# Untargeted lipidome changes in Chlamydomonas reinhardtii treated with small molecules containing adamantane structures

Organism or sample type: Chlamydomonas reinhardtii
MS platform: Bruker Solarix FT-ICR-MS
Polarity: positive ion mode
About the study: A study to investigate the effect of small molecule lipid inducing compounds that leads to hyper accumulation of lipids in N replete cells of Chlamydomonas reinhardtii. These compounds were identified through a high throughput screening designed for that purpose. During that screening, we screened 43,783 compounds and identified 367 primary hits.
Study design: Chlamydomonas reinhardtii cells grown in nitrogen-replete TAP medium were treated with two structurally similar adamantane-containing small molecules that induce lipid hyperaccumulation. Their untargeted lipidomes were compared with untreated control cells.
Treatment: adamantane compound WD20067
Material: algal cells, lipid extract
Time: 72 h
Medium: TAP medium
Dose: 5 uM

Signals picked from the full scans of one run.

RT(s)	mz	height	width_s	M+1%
1894	647.202	2.2e6	5	-
1894	646.735	1.8e6	10	-
1896	647.678	2.0e6	7	-
1900	750.542	2.8e6	142	-
1902	663.394	2.2e6	38	-
1902	750.498	2.2e6	167	-
1902	766.482	1.8e6	4	-
1904	646.696	2.0e6	5	-
1904	1944.829	2.9e6	23	-
1906	647.657	1.9e6	8	-
1907	1928.103	4.4e6	19	-
1908	647.231	2.5e6	4	-
1910	1936.433	5.7e6	19	-
1913	647.538	2.0e6	5	-
1913	646.605	1.8e6	7	-
1914	776.595	2.5e6	62	-
1914	663.421	2.1e6	6	57
1916	764.590	1.8e6	7	53
1917	738.580	3.3e6	11	-
1918	1928.112	4.5e6	37	-
1918	647.023	2.7e6	6	-
1921	1944.849	2.9e6	17	-
1921	647.518	2.5e6	8	-
1921	776.585	2.2e6	15	-
1923	764.595	2.1e6	5	-
1923	646.549	1.9e6	12	-
1923	647.479	2.0e6	9	-
1924	763.571	2.2e6	5	-
1926	1932.261	5.3e6	25	-
1926	1940.605	4.9e6	7	-
1926	738.570	3.5e6	5	-
1926	647.056	1.9e6	5	-
1927	736.593	3.7e6	5	-
1927	1923.980	2.9e6	17	-
1927	764.582	2.2e6	7	-
1927	1936.442	5.8e6	37	-
1927	647.012	2.3e6	11	-
1928	1923.963	3.1e6	22	-
1935	737.597	1.9e6	9	-
1935	663.420	2.0e6	21	-
1937	1944.838	2.9e6	25	-
1939	724.543	2.4e6	21	-
1939	750.582	4.5e6	144	-
1939	646.506	2.0e6	6	-
1943	646.990	2.6e6	12	-
1943	646.523	2.1e6	12	-
1943	737.535	2.9e6	5	-
1947	1940.634	4.6e6	37	-
1948	1923.976	2.8e6	4	-
1949	647.021	2.6e6	10	-
1949	647.494	2.1e6	5	-
1951	647.012	2.2e6	8	-
1951	1936.478	5.6e6	5	-
1951	646.947	2.5e6	5	-
1953	1932.303	5.2e6	5	-
1958	734.540	2.1e6	7	-
1959	762.569	2.1e6	6	-
1961	766.588	1.9e6	5	-
1962	647.649	2.1e6	3	-
1964	1932.243	5.2e6	29	-
1964	663.420	1.9e6	21	-
1965	1936.430	5.8e6	25	-
1965	766.605	2.4e6	25	-
1965	647.696	1.9e6	3	-
1966	1944.828	3.0e6	11	-
1966	751.586	2.1e6	7	-
1966	663.395	2.1e6	247	-
1966	647.310	2.0e6	3	-
1967	647.334	2.4e6	4	-
1967	766.630	1.8e6	9	-
1975	766.565	1.9e6	4	-
1975	739.612	2.2e6	7	-
1977	1944.803	2.9e6	13	-
1977	663.410	2.2e6	5	-
1978	647.222	2.0e6	8	-
1979	1940.623	4.8e6	25	-
1979	766.589	1.8e6	13	-
1981	647.304	2.6e6	2	-
1981	646.836	1.9e6	4	-
1983	1936.421	5.7e6	12	-
1984	646.797	2.2e6	7	-
1985	734.553	2.3e6	114	-
1986	647.765	2.1e6	8	-
1987	1928.089	4.2e6	12	-
1987	789.849	4.0e6	8	-
1988	736.595	2.2e6	7	-
1988	788.755	2.0e6	29	-
1988	766.560	1.8e6	12	-
1989	788.805	2.2e6	23	-
1991	1940.615	4.6e6	12	-
1991	790.854	2.9e6	5	-
1991	394.436	1.9e6	3	-
1995	647.327	2.0e6	4	-
1995	766.603	2.0e6	5	-
1997	724.543	1.9e6	5	-
1999	796.631	3.2e6	17	-
1999	737.552	2.6e6	8	-
2001	1928.052	4.2e6	12	-
2002	788.848	5.7e6	13	53
2003	1936.357	5.9e6	17	-
2003	750.583	2.3e6	37	-
2006	765.599	6.9e6	33	-
2007	1932.181	5.3e6	17	-
2007	1940.550	4.6e6	17	-
2007	1928.025	4.4e6	17	-
2007	1936.385	5.7e6	12	-
2007	724.544	1.9e6	29	-
2008	1940.577	4.6e6	12	-
2009	1923.886	3.1e6	17	-
2009	1944.761	3.1e6	17	-
2010	1944.789	3.1e6	12	-
2013	1936.342	5.8e6	7	-
2013	1940.537	4.7e6	7	-
2015	647.366	2.1e6	5	-
2015	1928.016	4.4e6	7	-
2016	1923.873	2.9e6	7	-
2018	765.557	4.6e6	187	-
2018	647.461	2.0e6	5	-
2020	1940.577	4.7e6	9	-
2020	788.849	3.0e6	10	-
2021	647.449	2.5e6	7	-
2023	765.602	8.1e6	6	-
2023	737.573	2.5e6	11	-
2024	647.373	2.2e6	3	-
2024	646.908	2.0e6	9	-
2025	647.843	1.9e6	7	-
2027	764.553	8.6e6	188	-
2028	736.551	4.0e6	7	-
2029	760.552	2.3e6	15	-
2029	647.395	2.6e6	7	-
2031	739.655	1.8e6	9	-
2031	647.346	2.5e6	5	-
2031	647.812	2.1e6	5	-
2033	382.308	2.0e6	140	-
2035	766.607	2.7e6	6	-
2037	647.270	2.4e6	5	-
2037	765.512	5.0e6	170	-
2039	382.289	5.2e6	173	-
2040	1923.859	3.0e6	25	-
2040	797.604	1.9e6	7	-
2043	737.574	2.0e6	82	-
2043	766.592	3.2e6	35	-
2043	382.790	2.5e6	174	-
2044	740.592	8.5e6	131	-
2044	1936.332	5.8e6	25	-
2044	1940.525	4.7e6	25	-
2044	1927.998	4.3e6	25	-
2044	766.608	3.1e6	8	-
2044	647.251	2.6e6	6	-
2044	646.789	2.1e6	8	-
2045	766.555	2.0e6	26	-
2050	369.801	3.5e6	126	-
2051	740.508	4.6e6	126	-
2051	1932.157	5.3e6	25	-
2051	647.271	2.6e6	5	-
2052	823.642	1.9e6	118	-
2053	736.549	3.1e6	9	-
2053	1944.752	2.8e6	8	-
2054	760.551	2.4e6	22	-
2054	1932.206	5.1e6	3	-
2054	647.301	2.9e6	7	-
2054	646.834	2.2e6	7	-
2054	647.769	2.2e6	7	-
2055	1936.381	5.5e6	3	-
2057	1928.044	4.2e6	7	-
2058	1944.748	2.9e6	7	-
2058	822.643	2.2e6	100	-
2058	369.299	7.5e6	120	-
2058	796.535	3.8e6	133	-
2058	246.196	2.7e6	122	-
2063	760.567	2.4e6	7	-
2063	370.286	2.1e6	139	-
2063	788.844	1.9e6	7	-
2064	797.582	2.1e6	110	-
2065	1927.981	4.2e6	10	-
2066	796.629	8.6e6	89	-
2066	765.588	8.2e6	13	-
2066	766.514	2.9e6	92	-
2066	398.305	2.7e6	89	-
2066	741.595	2.2e6	70	-
2066	760.551	2.5e6	28	-
2068	738.464	4.3e6	102	-
2068	796.599	2.4e6	5	-
2069	765.604	7.7e6	8	-
2069	1923.856	3.0e6	26	-
2070	797.640	3.2e6	10	-
2070	797.538	2.1e6	128	-
2070	1932.150	5.2e6	24	-
2070	797.631	4.5e6	89	-
2070	766.590	3.1e6	6	-
2072	736.550	2.9e6	11	-
2072	647.280	2.3e6	7	-
2073	796.579	4.2e6	103	-
2073	739.467	2.0e6	154	-
2074	647.353	2.1e6	6	-
2079	766.589	2.4e6	8	-
2084	796.599	2.8e6	5	-
2084	647.147	2.5e6	5	-
2085	1932.186	5.3e6	19	-
2086	647.211	2.4e6	4	-
2086	646.744	2.1e6	4	-
2086	647.679	2.0e6	4	-
2088	722.467	2.0e6	163	-
2088	766.554	2.4e6	25	-
2089	765.588	7.4e6	13	32
2090	1940.550	4.7e6	19	-
2094	1944.761	2.9e6	19	-
2094	766.606	2.5e6	20	-
2096	736.549	2.5e6	10	63
2096	766.585	1.9e6	10	-
2097	760.568	2.1e6	21	-
2097	646.801	2.1e6	4	-
2098	760.550	2.1e6	5	-
2100	765.602	6.6e6	17	-
2100	647.218	2.3e6	4	-
2100	713.573	1.9e6	40	32
2106	822.642	2.1e6	50	-
2107	796.597	2.9e6	9	-
2107	734.533	1.8e6	23	-
2108	647.082	2.8e6	3	-
2108	647.549	2.1e6	5	-
2109	760.552	2.0e6	6	-
2110	736.551	2.1e6	7	-
2110	1928.028	4.0e6	4	-
2111	1944.753	3.0e6	4	-
2113	713.549	2.1e6	58	-
2113	766.592	2.1e6	11	-
2114	1944.741	3.0e6	9	-
2114	647.053	2.2e6	5	-
2116	663.415	1.9e6	45	-
2117	1923.883	3.0e6	19	-
2119	796.593	2.6e6	7	-
2119	647.142	2.5e6	7	-
2119	713.573	2.1e6	29	-
2120	765.599	6.2e6	61	34
2122	712.569	4.9e6	112	-
2122	647.161	2.4e6	5	-
2123	1940.538	4.8e6	15	-
2124	647.088	2.1e6	7	-
2127	1936.346	5.7e6	15	-
2128	766.450	2.0e6	8	-
2129	1940.562	4.6e6	4	-
2129	766.592	3.0e6	5	-
2129	647.242	2.2e6	5	-
2130	1936.367	5.5e6	5	-
2130	1932.193	4.9e6	5	-
2130	1928.042	4.3e6	4	-
2130	1923.900	2.9e6	5	-
2130	712.495	2.1e6	138	-
2132	647.092	2.1e6	5	-
2134	736.548	2.1e6	6	-
2135	712.545	4.3e6	88	46
2136	1940.502	4.6e6	25	-
2136	647.155	2.5e6	6	-
2136	646.688	2.0e6	6	-
2139	647.205	2.4e6	5	-
2139	797.636	2.3e6	7	-
2142	766.593	2.7e6	6	-
2142	647.225	2.3e6	5	-
2142	646.758	2.0e6	8	-
2144	797.629	2.1e6	21	49
2145	646.686	2.3e6	5	-
2150	766.604	2.0e6	26	-
2152	796.589	1.9e6	44	-
2154	736.568	2.1e6	4	-
2155	1944.711	3.1e6	25	-
2156	647.133	2.5e6	7	-
2158	647.228	2.0e6	3	-
2158	647.182	2.0e6	7	-
2161	1932.140	5.3e6	30	-
2161	647.150	2.8e6	5	-
2161	647.623	2.3e6	6	-
2163	713.571	2.3e6	30	-
2164	712.545	3.5e6	8	-
2166	1944.766	3.1e6	9	-
2166	1940.557	4.8e6	12	-
2167	647.143	2.5e6	4	-
2170	739.612	4.2e6	5	-
2170	1923.906	2.9e6	12	-
2172	1940.575	4.6e6	7	-
2174	1923.908	3.0e6	5	-
2174	646.689	2.2e6	7	-
2174	1928.057	4.3e6	7	-
2174	647.157	2.4e6	3	60
2176	738.607	7.9e6	53	-
2176	736.566	2.1e6	23	-
2178	647.210	2.1e6	5	-
2179	646.642	2.1e6	4	-
2180	736.554	1.8e6	7	-
2180	1928.012	4.3e6	33	-
2180	740.587	3.1e6	23	30
2183	647.077	2.1e6	6	-
2185	712.545	2.4e6	7	-
2188	739.611	3.5e6	45	-
2188	647.554	1.9e6	4	-
2190	1944.737	3.0e6	32	-
2191	764.621	2.9e6	33	63
2199	1923.875	3.0e6	33	-
2199	647.176	2.4e6	4	-
2201	712.567	2.8e6	33	-
2201	766.601	1.9e6	7	-
2202	740.576	1.9e6	7	-
2205	647.561	2.2e6	9	-
2207	796.630	2.0e6	37	-
2213	646.602	1.8e6	4	-
2213	647.146	2.7e6	3	-
2213	647.613	2.0e6	5	-
2214	1944.788	2.9e6	5	-
2214	1923.919	2.8e6	5	-
2214	647.532	1.8e6	5	-
2215	1940.577	4.6e6	5	-
2215	1928.057	4.5e6	5	-
2217	766.403	2.0e6	7	-
2219	647.106	2.3e6	11	-
2221	1932.198	5.1e6	15	-
2222	739.548	3.2e6	9	-
2222	646.669	2.1e6	7	-
2226	647.082	2.8e6	4	-
2227	647.613	1.9e6	7	-
2229	647.676	2.1e6	5	-
2231	1936.379	5.8e6	29	-
2234	764.583	2.9e6	8	-
2236	1940.571	4.8e6	28	-
2237	647.588	2.1e6	7	-
2238	738.545	5.3e6	14	-
2241	1932.193	5.2e6	5	-
2243	1944.796	3.0e6	4	-
2243	1923.923	2.8e6	5	-
2247	739.549	2.4e6	3	31
2247	722.462	1.9e6	67	-
2248	764.585	2.1e6	4	-
2251	647.418	2.6e6	4	-
2254	1944.784	3.1e6	21	-
2254	739.548	2.1e6	6	-
2255	1923.918	2.9e6	11	-
2255	647.374	2.3e6	5	-
2257	1936.388	5.9e6	11	-
2258	1932.214	5.2e6	11	-
2259	647.506	2.4e6	4	-
2259	647.974	2.1e6	3	-
2259	647.038	2.1e6	3	-
2262	1928.100	4.4e6	6	-
2263	738.545	4.0e6	17	-
2263	647.469	2.6e6	8	-
2263	647.002	2.0e6	6	-
2263	647.937	2.0e6	6	-
2264	1940.618	4.6e6	9	-
2265	1932.250	5.2e6	9	-
2265	1944.830	2.9e6	11	-
2265	647.916	2.1e6	5	-
2267	647.488	2.7e6	4	-
2268	1928.083	4.3e6	5	-
2268	764.584	2.3e6	7	48
2269	646.967	2.0e6	5	-
2271	764.594	2.1e6	17	-
2271	1936.446	5.7e6	9	-
2278	1923.975	2.9e6	9	-
2279	647.505	2.3e6	5	-
2279	647.486	2.2e6	7	-
2279	647.972	2.0e6	5	-
2281	663.417	1.9e6	90	-
2283	647.525	2.6e6	9	-
2283	647.058	2.0e6	9	-
2284	647.993	2.2e6	11	-
2285	648.047	2.2e6	5	-
2289	1928.118	4.6e6	47	-
2289	647.572	2.7e6	10	-
2292	1936.438	5.7e6	18	-
2292	1932.273	5.2e6	8	-
2292	1940.642	4.8e6	41	-
2292	1923.968	3.0e6	18	-
2295	1924.013	2.9e6	5	-
2297	1944.857	3.0e6	30	-
2300	647.560	2.0e6	8	-
2303	647.594	2.5e6	3	-
2306	738.545	2.4e6	19	-
2307	648.043	2.2e6	8	-
2308	647.574	2.2e6	8	-
2313	646.981	1.9e6	3	-
2315	1928.085	4.3e6	7	-
2319	1944.787	3.0e6	7	-
2322	1936.401	5.8e6	5	-
2322	1940.590	4.7e6	5	-
2322	647.067	2.0e6	7	-
2323	647.044	1.9e6	7	-
2323	647.980	1.9e6	12	-
2324	1923.911	2.9e6	7	-
2327	1923.941	3.1e6	11	-
2327	1944.820	3.0e6	9	-
2327	647.505	2.0e6	5	-
2327	647.036	1.8e6	5	-
2329	738.545	2.0e6	63	-
2330	1940.628	4.8e6	14	-
2332	647.421	2.6e6	5	-
2332	647.890	2.0e6	5	-
2332	646.954	2.0e6	7	-
2335	647.851	2.0e6	5	-
2336	647.362	2.0e6	3	-
2338	1932.268	5.3e6	36	-
2340	1928.108	4.3e6	14	-
